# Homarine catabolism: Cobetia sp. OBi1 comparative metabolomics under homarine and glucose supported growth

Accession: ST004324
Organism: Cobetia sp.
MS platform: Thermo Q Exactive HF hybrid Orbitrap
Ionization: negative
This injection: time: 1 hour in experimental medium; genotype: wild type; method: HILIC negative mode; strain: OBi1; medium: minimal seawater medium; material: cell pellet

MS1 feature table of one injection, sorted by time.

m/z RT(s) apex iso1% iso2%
96.044 1059 3.0e4 - -
96.976 1061 2.9e5 - -
61.002 1061 1.5e5 - -
98.966 1062 1.2e5 - -
157.011 1062 8.2e4 - -
224.916 1062 3.4e4 - -
158.072 1065 2.9e4 - -
154.061 1066 4.3e4 - -
136.948 1066 4.0e4 - -
214.081 1067 1.4e5 - -
134.046 1067 2.9e4 - -
146.024 1068 7.8e4 - -
61.017 1068 3.7e4 - -
109.941 1069 6.4e4 - -
255.100 1071 3.9e4 - -
143.035 1071 3.1e4 - -
99.008 1072 6.7e4 - -
198.023 1072 3.0e4 - -
139.937 1073 4.9e4 - -
134.972 1073 3.4e4 - -
99.044 1073 2.9e4 - -
61.001 1074 1.7e5 - -
184.937 1074 7.5e4 - -
107.037 1074 4.4e4 - -
138.940 1074 3.3e4 - -
61.998 1075 8.8e4 - -
190.073 1075 7.5e4 - -
61.005 1075 3.2e4 - -
90.970 1076 2.7e5 - -
61.027 1079 3.4e4 - -
93.019 1080 3.4e4 - -
208.934 1083 3.1e4 - -
107.037 1085 5.4e4 - -
149.054 1085 3.9e4 - -
177.041 1085 3.7e4 - -
125.071 1085 3.4e4 - -
198.078 1086 9.0e4 - -
138.030 1086 8.4e4 - -
212.131 1086 5.2e4 - -
126.030 1086 4.2e4 - -
